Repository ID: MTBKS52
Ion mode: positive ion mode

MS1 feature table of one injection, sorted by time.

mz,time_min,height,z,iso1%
633.425,14.69,1.5e1,-,-
482.465,14.70,1.8e1,-,-
510.511,14.70,1.2e1,-,-
470.476,14.70,1.1e1,-,-
245.887,14.71,3.1e1,-,-
608.616,14.71,1.8e1,-,-
113.967,14.71,1.7e1,-,-
302.978,14.71,1.3e1,-,-
468.449,14.71,1.7e1,-,-
286.912,14.71,1.4e1,-,-
568.594,14.71,1.3e1,-,-
534.511,14.72,1.7e1,-,-
552.554,14.72,1.6e1,-,-
256.920,14.72,1.5e1,-,-
542.191,14.72,1.2e1,-,-
492.472,14.73,1.6e1,-,-
685.134,14.75,1.4e1,-,-
313.277,14.76,3.4e1,-,-
639.127,14.76,2.2e1,-,-
566.567,14.76,1.7e1,-,-
433.247,14.76,1.6e1,-,-
606.619,14.76,1.6e1,-,-
662.657,14.76,1.5e1,-,-
244.895,14.76,1.5e1,-,-
543.209,14.76,1.3e1,-,-
616.590,14.76,1.1e1,-,-
141.988,14.76,4.0e1,-,-
536.524,14.76,2.0e1,-,-
965.543,14.76,1.2e1,-,-
687.122,14.76,1.2e1,-,-
540.205,14.77,2.8e1,-,-
142.995,14.77,2.3e1,-,-
337.282,14.77,1.5e1,-,-
966.546,14.77,1.5e1,-,-
243.893,14.78,6.0e1,-,-
140.997,14.78,5.0e1,-,-
483.277,14.79,3.1e1,-,-
186.986,14.79,2.9e1,-,-
271.100,14.79,2.8e1,-,-
537.201,14.79,1.6e1,-,-
540.452,14.79,1.3e1,-,-
102.129,14.79,1.2e1,-,-
331.285,14.79,1.2e1,-,-
506.478,14.80,1.5e1,-,-
524.523,14.80,1.4e1,-,-
182.196,14.81,1.1e1,-,-
506.266,14.82,2.9e1,-,-
538.543,14.82,2.2e1,-,-
522.506,14.82,1.9e1,-,-
580.584,14.82,1.8e1,-,-
480.466,14.82,1.6e1,-,-
271.600,14.82,1.4e1,-,-
851.549,14.82,1.3e1,-,-
270.603,14.82,2.0e1,-,-
562.545,14.82,1.8e1,-,-
873.536,14.82,1.7e1,-,-
454.232,14.82,1.3e1,-,-
529.407,14.82,1.1e1,-,-
634.627,14.84,2.2e1,-,-
578.592,14.84,1.5e1,-,-
576.555,14.84,1.5e1,-,-
286.919,14.84,1.5e1,-,-
312.264,14.85,1.5e1,-,-
637.302,14.85,1.3e1,-,-
478.455,14.85,1.1e1,-,-
433.241,14.86,2.0e1,-,-
630.597,14.86,1.7e1,-,-
112.517,14.87,3.2e1,-,-
480.461,14.87,1.9e1,-,-
141.002,14.87,4.4e1,-,-
113.015,14.87,4.0e1,-,-
608.625,14.87,1.9e1,-,-
112.520,14.88,4.5e1,-,-
967.572,14.88,1.6e1,-,-
532.485,14.88,1.5e1,-,-
616.417,14.88,1.4e1,-,-
553.563,14.88,1.3e1,-,-
186.990,14.89,3.8e1,-,-
687.124,14.89,1.9e1,-,-
566.554,14.89,1.8e1,-,-
632.625,14.89,1.2e1,-,-
140.998,14.90,5.7e1,-,-
165.994,14.90,2.1e1,-,-
537.204,14.90,2.0e1,-,-
466.444,14.90,1.6e1,-,-
156.995,14.90,1.4e1,-,-
245.887,14.91,3.9e1,-,-
510.506,14.91,2.0e1,-,-
581.220,14.91,1.1e1,-,-
567.566,14.92,1.0e1,-,-
600.425,14.93,1.5e1,-,-
448.261,14.93,6.1e1,-,-
182.971,14.93,5.0e1,-,-
485.301,14.93,4.5e1,-,-
314.282,14.93,4.2e1,-,-
186.983,14.93,3.8e1,-,-
113.969,14.93,1.9e1,-,-
494.471,14.93,1.8e1,-,-
586.533,14.93,1.2e1,-,-
540.209,14.94,4.7e1,-,-
223.995,14.94,4.7e1,-,-
590.572,14.94,2.2e1,-,-
482.483,14.95,1.9e1,-,-
688.135,14.95,1.3e1,-,-
618.607,14.96,2.3e1,-,-
286.914,14.96,2.3e1,-,-
244.889,14.96,2.2e1,-,-
538.214,14.96,1.7e1,-,-
621.613,14.96,1.3e1,-,-
115.968,14.97,3.4e1,-,-
685.138,14.97,2.6e1,-,-
578.200,14.97,2.1e1,-,-
530.476,14.97,1.3e1,-,-
178.995,14.97,1.2e1,-,-
101.072,14.98,5.0e1,-,-
145.964,14.98,3.5e1,-,-
524.519,14.98,2.9e1,-,-
142.996,14.98,2.6e1,-,-
564.559,14.98,2.5e1,-,-
624.653,14.98,2.5e1,-,-
560.538,14.98,2.3e1,-,-
593.598,14.98,1.4e1,-,-
263.242,14.98,2.7e1,-,-
138.981,14.98,2.7e1,-,-
494.476,14.98,2.1e1,-,-
506.482,14.98,2.0e1,-,-
630.606,14.98,1.2e1,-,-
223.998,14.99,4.6e1,-,-
578.216,14.99,2.6e1,-,-
270.605,14.99,2.2e1,-,-
492.461,14.99,1.7e1,-,-
527.235,14.99,1.2e1,-,-
537.209,15.00,1.9e1,-,-
544.205,15.00,1.9e1,-,-
399.397,15.00,1.3e1,-,-
245.891,15.01,3.9e1,-,-
271.106,15.01,3.8e1,-,-
508.494,15.01,3.1e1,-,-
336.332,15.01,3.0e1,-,-
604.597,15.01,2.1e1,-,-
241.893,15.01,2.1e1,-,-
136.027,15.01,1.6e1,-,-
137.969,15.01,1.5e1,-,-
156.993,15.01,1.3e1,-,-
658.644,15.01,1.1e1,-,-
101.073,15.02,4.9e1,-,-
114.018,15.02,2.3e1,-,-
510.507,15.02,2.3e1,-,-
545.208,15.02,1.3e1,-,-
548.534,15.03,2.9e1,-,-
967.559,15.03,2.3e1,-,-
282.289,15.04,6.0e1,-,-
542.215,15.04,4.7e1,-,-
580.216,15.04,4.3e1,-,-
284.913,15.04,3.5e1,-,-
639.120,15.04,3.0e1,-,-
592.586,15.04,2.9e1,1,53
644.625,15.04,1.9e1,-,-
468.281,15.04,2.0e1,-,-
634.634,15.04,1.8e1,-,-
672.651,15.04,1.1e1,-,-
186.987,15.05,4.5e1,-,-
480.461,15.05,1.9e1,-,-
551.531,15.05,1.4e1,-,-
670.627,15.05,1.1e1,-,-
589.556,15.05,1.1e1,-,-
510.515,15.06,3.3e1,-,-
574.541,15.06,2.0e1,-,-
100.963,15.06,1.9e1,-,-
546.513,15.06,1.8e1,-,-
735.475,15.07,2.8e1,-,-
483.277,15.07,2.8e1,-,-
643.144,15.07,1.4e1,-,-
115.967,15.08,5.6e1,-,-
466.270,15.08,5.0e1,-,-
453.785,15.08,2.7e1,-,-
117.963,15.08,2.2e1,-,-
637.295,15.08,2.0e1,-,-
484.498,15.08,1.5e1,-,-
115.969,15.09,5.7e1,-,-
534.514,15.09,2.4e1,-,-
146.984,15.09,2.1e1,-,-
548.523,15.09,2.3e1,-,-
312.270,15.09,1.7e1,-,-
519.471,15.09,1.1e1,-,-
145.960,15.10,4.1e1,-,-
270.102,15.10,4.1e1,-,-
142.992,15.10,3.9e1,-,-
113.972,15.10,2.5e1,-,-
291.625,15.10,2.3e1,-,-
239.234,15.10,1.6e1,-,-
689.136,15.10,1.1e1,-,-
685.139,15.11,2.2e1,-,-
113.967,15.11,2.1e1,-,-
554.442,15.11,1.4e1,-,-
154.973,15.11,1.2e1,-,-
292.616,15.11,1.0e1,-,-
566.562,15.12,3.6e1,-,-
618.607,15.12,2.0e1,-,-
686.152,15.12,2.0e1,-,-
300.981,15.12,1.6e1,-,-
101.965,15.12,1.5e1,-,-
284.919,15.13,4.6e1,-,-
506.274,15.13,4.4e1,-,-
117.966,15.13,2.7e1,-,-
549.524,15.13,1.6e1,-,-
621.628,15.13,1.5e1,-,-
158.968,15.13,1.5e1,-,-
637.648,15.13,1.3e1,-,-
604.597,15.14,3.4e1,-,-
110.021,15.14,3.2e1,-,-
682.159,15.14,2.9e1,-,-
512.523,15.14,2.1e1,-,-
484.480,15.14,1.8e1,-,-
182.193,15.14,1.5e1,-,-
540.203,15.15,3.3e1,-,-
687.132,15.15,2.4e1,-,-
632.625,15.15,2.3e1,-,-
256.918,15.15,2.0e1,-,-
183.970,15.15,1.8e1,-,-
138.982,15.15,5.3e1,-,-
466.276,15.15,4.4e1,-,-
114.020,15.15,2.6e1,-,-
484.491,15.15,1.3e1,-,-
540.552,15.16,3.0e1,-,-
486.307,15.16,2.3e1,-,-
616.587,15.16,2.2e1,-,-
291.619,15.16,2.1e1,-,-
496.483,15.16,1.8e1,-,-
480.462,15.16,1.5e1,-,-
593.593,15.16,1.4e1,-,-
101.012,15.17,4.8e1,-,-
969.579,15.17,2.9e1,-,-
156.994,15.17,2.7e1,-,-
582.595,15.17,2.2e1,-,-
522.511,15.18,3.6e1,-,-
165.997,15.18,3.5e1,-,-
580.595,15.18,3.3e1,-,-
506.265,15.18,3.2e1,-,-
520.492,15.18,2.8e1,-,-
482.472,15.18,2.1e1,-,-
239.242,15.18,1.8e1,-,-
108.519,15.18,1.4e1,-,-
542.207,15.19,4.4e1,-,-
142.995,15.19,4.3e1,-,-
580.223,15.19,4.3e1,-,-
562.540,15.19,3.2e1,-,-
594.609,15.19,3.2e1,-,-
117.962,15.19,2.5e1,-,-
468.288,15.19,2.5e1,-,-
100.958,15.19,1.9e1,-,-
524.525,15.20,3.6e1,-,-
588.571,15.20,2.3e1,-,-
136.025,15.20,2.0e1,-,-
640.153,15.20,1.5e1,-,-
617.432,15.20,1.1e1,-,-
536.531,15.20,3.2e1,-,-
186.983,15.21,5.2e1,-,-
534.520,15.21,2.9e1,-,-
634.639,15.21,2.5e1,-,-
529.252,15.21,2.0e1,-,-
647.642,15.21,1.5e1,-,-
592.595,15.22,3.8e1,-,-
546.506,15.22,2.3e1,-,-
244.892,15.22,2.0e1,-,-
664.683,15.22,1.7e1,-,-
182.200,15.22,1.5e1,-,-
674.673,15.23,2.0e1,-,-
604.592,15.23,1.8e1,-,-
145.960,15.24,5.4e1,-,-
114.018,15.24,3.0e1,-,-
512.525,15.24,2.6e1,-,-
103.965,15.24,1.7e1,-,-
516.338,15.24,1.1e1,-,-
518.490,15.24,1.0e1,-,-
302.984,15.25,5.0e1,-,-
165.994,15.25,3.6e1,-,-
624.651,15.25,3.0e1,-,-
534.509,15.25,2.9e1,-,-
554.558,15.25,2.8e1,-,-
636.640,15.25,2.0e1,-,-
535.515,15.25,2.0e1,-,-
523.506,15.25,1.7e1,-,-
577.557,15.25,1.7e1,-,-
543.219,15.26,5.5e1,-,-
448.256,15.26,2.9e1,-,-
100.962,15.26,2.7e1,-,-
610.629,15.26,2.6e1,-,-
156.992,15.26,2.3e1,-,-
575.543,15.26,1.9e1,-,-
970.552,15.26,1.7e1,-,-
495.470,15.26,1.5e1,-,-
101.510,15.26,5.1e1,-,-
304.982,15.26,2.5e1,-,-
494.815,15.26,1.9e1,-,-
115.969,15.27,5.7e1,-,-
136.028,15.27,3.0e1,-,-
540.558,15.27,3.0e1,-,-
991.562,15.27,2.9e1,-,-
537.533,15.27,2.2e1,-,-
186.988,15.28,5.0e1,-,-
620.616,15.28,3.1e1,-,-
568.584,15.28,2.9e1,-,-
648.646,15.28,2.5e1,-,-
639.141,15.28,2.2e1,-,-
660.658,15.28,2.0e1,-,-
111.915,15.28,1.1e1,-,-
302.981,15.29,5.1e1,-,-
560.528,15.29,2.7e1,-,-
270.106,15.29,2.7e1,-,-
113.520,15.29,1.7e1,-,-
1025.508,15.29,1.6e1,-,-
537.169,15.30,3.5e1,-,-
562.534,15.30,2.9e1,-,-
453.795,15.30,2.9e1,-,-
548.518,15.30,2.8e1,-,-
590.575,15.31,4.3e1,-,-
165.998,15.31,3.1e1,-,-
526.542,15.31,3.1e1,-,-
520.139,15.31,2.1e1,-,-
567.590,15.31,1.5e1,-,-
245.886,15.31,4.4e1,-,-
969.592,15.31,2.9e1,-,-
137.971,15.31,1.8e1,-,-
623.641,15.31,1.6e1,-,-
547.509,15.31,1.5e1,-,-
711.126,15.31,1.5e1,-,-
614.575,15.31,1.4e1,-,-
603.574,15.31,1.4e1,-,-
142.994,15.32,3.9e1,-,-
453.786,15.32,2.6e1,-,-
632.620,15.32,2.4e1,-,-
582.597,15.32,2.3e1,-,-
572.532,15.32,2.1e1,-,-
530.342,15.32,1.7e1,-,-
575.533,15.32,1.6e1,-,-
302.898,15.32,1.5e1,-,-
529.257,15.33,2.3e1,-,-
662.664,15.34,2.8e1,-,-
506.477,15.34,2.0e1,-,-
521.497,15.34,1.4e1,-,-
223.995,15.35,6.0e1,-,-
622.623,15.35,3.5e1,-,-
604.592,15.35,3.1e1,-,-
610.644,15.35,2.8e1,-,-
551.547,15.35,2.4e1,-,-
102.094,15.35,1.7e1,-,-
539.210,15.36,4.4e1,-,-
608.628,15.36,3.5e1,-,-
639.664,15.36,1.4e1,-,-
1025.494,15.36,1.4e1,-,-
186.984,15.37,4.7e1,-,-
580.213,15.37,4.6e1,-,-
536.529,15.37,3.9e1,-,-
590.582,15.37,3.7e1,-,-
576.561,15.37,3.6e1,-,-
510.504,15.37,3.2e1,-,-
646.632,15.37,3.0e1,-,-
648.646,15.37,2.8e1,-,-
110.021,15.37,2.6e1,-,-
291.621,15.37,1.6e1,-,-
536.522,15.37,4.4e1,-,-
524.522,15.37,3.9e1,1,41
538.548,15.37,3.6e1,-,-
512.529,15.37,3.0e1,-,-
682.180,15.37,2.2e1,-,-
450.279,15.37,1.8e1,-,-
567.572,15.37,1.7e1,-,-
545.208,15.37,1.4e1,-,-
709.119,15.37,1.4e1,-,-
689.140,15.37,1.3e1,-,-
338.351,15.38,3.1e1,-,-
650.662,15.38,2.9e1,-,-
498.512,15.38,2.4e1,-,-
482.478,15.38,2.3e1,-,-
156.999,15.38,1.7e1,-,-
688.683,15.38,1.3e1,-,-
302.987,15.39,3.9e1,-,-
101.969,15.39,1.9e1,-,-
224.995,15.39,1.7e1,-,-
566.573,15.40,4.4e1,-,-
111.782,15.40,1.7e1,-,-
562.543,15.41,4.3e1,-,-
317.289,15.41,3.9e1,-,-
618.607,15.41,3.4e1,-,-
602.578,15.41,2.7e1,-,-
493.256,15.41,1.6e1,-,-
508.493,15.42,3.0e1,-,-
577.560,15.42,2.0e1,-,-
532.495,15.42,1.9e1,-,-
709.145,15.42,1.5e1,-,-
611.648,15.42,1.3e1,-,-
144.988,15.42,6.0e1,-,-
604.579,15.42,3.1e1,-,-
520.503,15.42,2.2e1,-,-
629.176,15.42,1.5e1,-,-
564.554,15.43,4.7e1,-,-
568.576,15.43,3.7e1,-,-
313.915,15.43,2.1e1,-,-
661.660,15.43,1.4e1,-,-
